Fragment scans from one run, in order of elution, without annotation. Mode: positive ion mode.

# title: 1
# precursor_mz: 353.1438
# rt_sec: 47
peak_mz	Rel. Int.
115.006	3
133.018	1
136.986	2
149.011	2
167.026	2
171.031	2
173.046	7
191.057	26
191.161	2
192.063	4
201.050	2
207.053	2
209.068	19
216.940	1
219.053	48
220.050	2
237.063	100
238.066	9
238.098	1
252.960	2
255.043	3
263.079	3
274.987	2
307.109	8
307.141	28
307.196	2
308.145	7
353.145	3
//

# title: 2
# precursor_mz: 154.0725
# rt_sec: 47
peak_mz	Rel. Int.
96.032	35
96.994	2
105.037	33
115.976	2
125.055	9
133.018	9
134.057	30
135.948	7
136.106	7
150.062	1
151.025	16
154.074	100
//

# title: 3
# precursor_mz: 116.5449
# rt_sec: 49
peak_mz	Rel. Int.
96.033	23
97.027	23
100.076	37
105.037	67
114.041	100
//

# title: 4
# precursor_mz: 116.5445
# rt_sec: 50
peak_mz	Rel. Int.
87.024	56
105.040	96
114.046	100
//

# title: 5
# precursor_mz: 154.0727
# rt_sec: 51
peak_mz	Rel. Int.
96.030	4
105.038	11
106.993	1
107.029	1
112.986	1
114.044	5
115.003	2
116.049	3
125.054	3
131.047	1
133.016	1
134.056	4
135.102	1
136.101	3
136.128	1
145.988	1
151.028	5
154.074	100
//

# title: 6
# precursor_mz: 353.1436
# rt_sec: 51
peak_mz	Rel. Int.
115.010	1
133.016	2
151.026	1
171.031	3
173.048	5
189.040	1
191.058	17
192.062	2
207.052	3
209.069	17
210.070	3
219.053	70
220.058	8
237.063	100
238.065	6
239.072	2
267.112	1
307.143	33
308.146	6
333.023	2
//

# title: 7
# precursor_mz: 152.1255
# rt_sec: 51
peak_mz	Rel. Int.
77.058	1
114.045	2
115.006	1
116.049	1
117.090	41
117.136	2
118.093	4
125.051	5
125.113	1
134.060	2
135.101	100
136.103	8
152.127	13
//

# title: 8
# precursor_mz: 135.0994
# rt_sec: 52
peak_mz	Rel. Int.
99.081	7
105.037	13
113.961	21
117.092	100
117.120	9
131.971	9
135.099	27
//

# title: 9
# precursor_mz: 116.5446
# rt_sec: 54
peak_mz	Rel. Int.
87.029	83
96.033	70
105.036	100
114.045	75
//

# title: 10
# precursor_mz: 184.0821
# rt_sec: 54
peak_mz	Rel. Int.
105.042	27
117.037	28
126.042	57
126.090	28
126.922	7
137.012	21
142.986	23
154.080	32
159.967	35
164.032	26
177.090	18
182.035	11
184.081	100
//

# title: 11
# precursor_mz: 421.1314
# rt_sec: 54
peak_mz	Rel. Int.
157.085	14
158.082	6
189.041	10
191.060	12
193.053	21
207.037	5
209.019	4
209.072	10
211.063	27
212.077	6
213.160	6
229.065	4
229.089	6
229.152	3
230.070	5
241.036	45
259.047	13
259.136	8
287.038	14
287.097	3
288.039	4
289.089	7
305.051	100
306.049	20
307.057	4
308.148	3
323.116	9
353.125	4
//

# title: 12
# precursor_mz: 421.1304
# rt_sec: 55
peak_mz	Rel. Int.
157.080	16
171.040	8
173.046	8
192.055	7
193.052	45
194.054	6
209.073	11
211.064	100
212.071	6
217.102	21
229.071	8
241.011	7
241.034	27
259.042	17
269.011	10
273.161	9
287.042	53
290.079	9
303.029	7
303.078	9
305.048	94
306.056	15
307.058	11
307.136	10
323.108	6
324.124	11
325.115	6
421.131	20
//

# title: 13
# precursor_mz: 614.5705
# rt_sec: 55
peak_mz	Rel. Int.
154.074	57
155.078	30
191.063	22
193.060	19
219.066	7
247.933	18
307.138	23
321.925	16
345.228	10
402.967	12
404.955	14
408.970	19
420.868	18
420.912	16
427.100	41
436.984	24
451.947	26
480.218	15
487.127	12
500.061	16
524.179	23
547.527	100
548.029	58
556.531	52
582.857	23
//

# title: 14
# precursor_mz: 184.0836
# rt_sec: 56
peak_mz	Rel. Int.
114.037	31
126.043	89
127.105	6
133.983	26
135.048	32
137.062	14
154.077	55
159.964	37
159.986	18
160.055	4
166.953	19
184.087	100
//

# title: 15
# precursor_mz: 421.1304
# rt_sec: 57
peak_mz	Rel. Int.
133.014	5
154.076	7
157.083	16
171.028	11
173.046	6
189.043	5
191.073	7
193.056	11
209.067	6
211.066	29
211.115	10
217.106	11
218.105	4
225.122	5
227.065	5
241.037	22
259.043	17
270.153	5
287.041	33
287.121	9
288.077	5
289.034	5
303.036	5
305.050	100
306.056	11
307.142	11
323.117	5
421.131	11
//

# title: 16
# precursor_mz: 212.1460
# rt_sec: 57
peak_mz	Rel. Int.
89.058	12
121.037	4
125.054	5
133.084	13
146.085	8
152.097	3
154.075	4
177.109	3
194.942	2
195.122	100
195.230	2
196.099	1
196.126	11
196.919	3
203.146	3
//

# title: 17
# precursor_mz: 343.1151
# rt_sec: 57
peak_mz	Rel. Int.
115.006	14
162.098	8
173.047	32
175.981	2
177.104	5
189.040	12
190.045	8
191.055	14
209.020	11
209.065	5
215.140	7
227.035	100
227.134	6
228.037	14
229.027	12
231.165	2
250.049	6
272.749	2
281.918	2
300.876	7
307.139	82
307.252	6
308.136	13
324.876	5
327.341	2
327.986	3
334.350	4
343.120	32
//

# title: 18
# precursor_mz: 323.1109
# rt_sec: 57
peak_mz	Rel. Int.
148.992	17
187.014	21
205.019	20
207.020	6
208.032	19
224.030	22
243.040	26
321.118	18
323.113	100
//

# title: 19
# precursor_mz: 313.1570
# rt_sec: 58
peak_mz	Rel. Int.
119.025	5
137.035	9
139.031	20
149.057	8
154.071	25
157.081	7
164.070	7
166.083	9
168.098	5
177.078	8
179.062	10
191.061	5
195.098	6
200.762	3
201.041	2
207.037	4
209.072	3
221.058	6
235.111	5
255.038	9
255.078	4
262.987	8
293.153	100
293.204	4
294.151	11
295.084	6
295.156	5
311.254	6
//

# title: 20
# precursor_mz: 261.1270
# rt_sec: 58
peak_mz	Rel. Int.
153.034	8
154.077	15
157.083	5
207.055	7
209.071	13
217.056	6
219.068	7
225.152	3
237.066	9
238.041	6
243.093	5
243.129	5
259.153	4
261.130	100
//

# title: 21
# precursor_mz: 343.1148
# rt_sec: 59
peak_mz	Rel. Int.
157.084	12
173.047	16
191.058	44
192.062	8
207.059	10
209.023	20
209.065	13
227.032	86
228.020	11
228.769	5
228.988	10
229.036	24
229.098	6
249.099	9
256.087	6
264.099	9
267.111	9
280.041	11
296.120	9
307.144	100
308.145	21
309.145	7
327.201	8
341.164	9
341.268	6
343.119	94
//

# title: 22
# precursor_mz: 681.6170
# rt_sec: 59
peak_mz	Rel. Int.
128.981	3
154.074	100
155.077	9
156.070	11
189.046	6
191.055	6
209.069	10
293.122	4
307.142	34
308.150	7
317.943	4
359.019	3
370.887	6
391.430	4
460.975	4
489.080	3
502.052	4
516.437	4
546.323	5
547.527	53
548.037	9
548.686	3
549.526	5
556.534	27
614.573	7
615.085	4
625.848	7
677.979	5
//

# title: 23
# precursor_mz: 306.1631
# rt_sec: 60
peak_mz	Rel. Int.
105.038	39
114.089	29
132.108	36
174.029	23
175.067	23
191.069	26
192.085	19
193.056	35
219.048	51
222.059	23
233.087	40
260.071	26
286.983	17
287.052	35
306.161	100
//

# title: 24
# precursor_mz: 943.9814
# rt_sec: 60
peak_mz	Rel. Int.
536.727	10
557.075	11
578.293	4
612.895	12
681.854	18
692.961	4
699.036	15
739.979	11
784.749	5
854.730	10
943.988	100
//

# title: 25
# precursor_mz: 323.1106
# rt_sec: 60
peak_mz	Rel. Int.
130.979	13
143.949	15
148.991	15
166.998	19
186.998	5
205.015	24
206.029	11
207.030	80
208.028	14
253.992	12
277.101	11
287.199	22
290.003	17
293.016	15
321.124	25
323.114	100
//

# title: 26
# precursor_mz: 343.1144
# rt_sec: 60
peak_mz	Rel. Int.
151.027	8
173.045	11
175.115	11
191.060	24
206.088	8
207.050	11
207.112	10
209.022	8
209.067	29
211.031	5
227.034	32
227.997	6
228.094	9
229.026	9
245.041	15
250.057	9
265.258	6
289.129	4
304.187	5
307.142	100
308.147	16
310.200	3
//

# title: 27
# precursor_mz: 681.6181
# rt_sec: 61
peak_mz	Rel. Int.
153.875	4
154.074	100
167.069	5
171.029	10
188.941	6
191.065	13
207.053	5
307.141	31
414.020	5
424.973	8
431.946	5
451.955	4
455.987	5
471.106	6
547.528	36
547.704	4
548.025	11
549.535	6
550.991	5
552.562	4
556.528	26
557.039	12
558.545	5
576.497	6
581.999	4
614.579	11
615.089	16
616.084	4
//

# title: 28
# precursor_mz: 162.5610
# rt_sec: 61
peak_mz	Rel. Int.
126.012	18
133.037	29
146.974	33
148.987	100
154.073	18
//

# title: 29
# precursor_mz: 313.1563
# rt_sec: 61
peak_mz	Rel. Int.
137.034	13
154.076	42
156.997	7
157.082	11
179.018	8
179.062	5
197.076	6
215.037	19
219.846	2
235.104	6
236.111	6
237.059	6
237.094	7
253.066	6
268.143	6
290.016	9
293.153	100
293.683	2
294.145	7
294.931	9
298.170	5
311.115	7
311.308	5
//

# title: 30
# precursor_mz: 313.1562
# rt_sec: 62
peak_mz	Rel. Int.
112.079	8
127.149	7
139.031	16
155.997	6
157.052	7
157.089	6
171.020	6
177.067	7
179.063	6
195.078	10
198.031	5
214.050	8
215.039	10
217.106	9
235.119	6
267.132	7
275.200	6
276.912	6
277.908	5
288.967	9
293.154	100
294.162	12
296.147	8
313.155	6
//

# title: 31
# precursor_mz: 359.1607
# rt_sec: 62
peak_mz	Rel. Int.
157.082	100
157.156	10
175.025	8
193.031	10
196.055	9
213.059	11
223.043	58
224.991	50
225.016	12
228.169	9
232.080	13
240.053	11
241.048	30
241.086	17
242.230	4
243.056	22
258.961	3
262.109	16
280.067	14
289.154	11
302.131	7
311.133	25
312.141	11
323.119	9
339.121	5
357.143	16
//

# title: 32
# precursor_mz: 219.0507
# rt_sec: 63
peak_mz	Rel. Int.
125.054	8
133.014	4
134.059	4
145.992	3
149.010	3
151.023	8
152.030	4
154.074	100
167.019	4
173.047	10
181.067	3
190.000	3
191.060	6
199.996	3
207.054	3
209.070	24
//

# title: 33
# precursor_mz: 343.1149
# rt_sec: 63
peak_mz	Rel. Int.
119.085	8
133.082	6
160.950	5
173.052	4
191.053	17
192.063	5
193.038	5
207.053	4
207.096	6
209.026	8
209.068	15
227.037	22
228.036	4
228.082	5
229.034	7
232.852	4
245.049	4
247.088	2
253.053	6
270.921	4
283.036	6
307.141	100
308.100	2
319.204	4
341.088	7
341.267	6
//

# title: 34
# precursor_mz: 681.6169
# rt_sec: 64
peak_mz	Rel. Int.
115.006	13
133.017	11
134.054	14
154.072	100
171.030	10
173.047	19
191.060	13
221.127	9
239.955	11
267.999	8
269.007	10
280.828	10
307.142	10
308.150	9
313.053	12
367.037	10
378.024	9
425.936	12
433.947	10
454.006	10
547.529	75
548.020	50
551.410	10
555.994	8
556.539	25
558.045	9
565.960	8
615.078	10
//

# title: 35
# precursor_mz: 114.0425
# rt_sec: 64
peak_mz	Rel. Int.
96.995	6
114.045	100
//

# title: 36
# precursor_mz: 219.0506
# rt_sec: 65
peak_mz	Rel. Int.
100.990	9
105.045	6
112.993	5
114.045	6
114.069	2
114.080	2
115.006	2
125.052	8
143.990	6
154.076	100
163.080	8
169.026	11
170.041	7
171.035	11
173.048	12
183.075	9
189.044	7
191.057	54
191.095	6
192.065	6
207.049	5
209.067	47
210.075	4
217.105	11
219.054	48
//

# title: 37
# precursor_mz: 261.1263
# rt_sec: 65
peak_mz	Rel. Int.
165.047	6
167.003	6
173.046	4
191.055	4
207.057	1
209.066	11
219.050	12
237.064	14
238.073	5
240.069	11
243.092	4
259.116	5
261.130	100
//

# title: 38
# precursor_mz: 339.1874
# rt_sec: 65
peak_mz	Rel. Int.
132.082	16
133.149	4
159.093	21
170.062	13
188.064	51
188.095	16
189.067	16
205.094	100
206.110	12
207.110	24
232.082	14
279.090	13
293.176	5
310.926	18
310.994	16
319.010	9
321.163	7
337.105	17
//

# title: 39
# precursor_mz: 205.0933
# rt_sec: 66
peak_mz	Rel. Int.
81.043	4
100.989	1
114.057	6
130.061	3
132.081	7
139.050	4
144.042	5
146.057	20
146.081	3
147.023	3
153.088	3
154.080	3
159.089	3
160.023	3
165.025	4
168.950	2
170.058	8
174.040	5
187.148	3
187.787	2
188.071	100
188.979	5
189.074	13
205.094	12
//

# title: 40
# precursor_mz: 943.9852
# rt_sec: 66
peak_mz	Rel. Int.
428.488	3
544.766	4
564.005	12
777.819	12
814.190	12
925.147	3
932.244	4
937.512	4
941.477	3
943.989	100
//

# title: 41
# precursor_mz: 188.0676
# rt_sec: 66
peak_mz	Rel. Int.
130.095	14
134.939	20
136.958	10
146.061	31
146.085	16
152.959	13
162.010	7
181.074	18
188.070	100
//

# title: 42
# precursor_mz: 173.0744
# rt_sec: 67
peak_mz	Rel. Int.
96.033	16
98.062	14
121.065	15
133.017	21
154.074	100
154.963	3
155.106	17
156.959	30
171.037	14
173.078	91
//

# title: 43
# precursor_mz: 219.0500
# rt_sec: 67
peak_mz	Rel. Int.
105.038	13
128.985	9
154.072	50
166.993	9
169.025	10
173.043	16
175.050	13
182.904	14
191.056	49
192.061	10
192.114	12
195.081	16
198.088	16
202.986	15
207.050	16
209.068	84
209.111	14
210.080	15
217.101	9
219.050	100
//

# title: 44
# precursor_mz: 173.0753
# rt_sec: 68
peak_mz	Rel. Int.
96.037	16
105.039	11
109.096	13
133.975	2
150.013	3
154.072	83
155.144	3
173.076	100
//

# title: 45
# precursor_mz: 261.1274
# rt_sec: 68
peak_mz	Rel. Int.
157.088	19
191.055	15
207.053	12
209.070	14
219.058	58
236.064	15
237.064	100
237.101	17
250.931	13
259.169	16
//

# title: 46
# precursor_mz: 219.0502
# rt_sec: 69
peak_mz	Rel. Int.
112.989	15
114.045	16
119.027	7
131.976	9
133.017	26
151.021	14
154.073	100
185.178	5
189.038	17
189.943	18
191.055	34
191.093	15
195.067	13
205.141	3
207.050	10
209.066	99
217.112	12
217.133	13
//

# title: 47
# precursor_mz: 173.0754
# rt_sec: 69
peak_mz	Rel. Int.
114.038	4
130.060	8
134.053	3
138.948	7
142.990	10
154.061	9
154.079	12
156.010	6
173.075	100
//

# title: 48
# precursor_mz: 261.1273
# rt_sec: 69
peak_mz	Rel. Int.
171.033	6
173.049	7
191.056	4
200.994	5
203.071	8
216.024	8
219.065	7
237.059	12
261.130	100
//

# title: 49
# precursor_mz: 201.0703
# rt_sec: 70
peak_mz	Rel. Int.
95.083	14
99.014	11
134.018	7
159.961	3
175.078	13
182.977	25
184.968	8
189.129	20
201.073	100
//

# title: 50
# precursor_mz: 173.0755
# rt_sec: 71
peak_mz	Rel. Int.
95.012	11
150.022	8
153.016	9
154.073	31
156.982	8
173.078	100
//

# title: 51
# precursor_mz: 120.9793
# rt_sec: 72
peak_mz	Rel. Int.
84.963	38
97.024	8
102.969	70
120.979	100
//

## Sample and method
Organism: Homo sapiens
MS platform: maXis
Material: facial skin swab
Method: C18 reverse phase, ESI positive, maXis
Clinical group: healthy
Extract: ethanol-water 1:1
Study: Shiseido skin samples
Accession: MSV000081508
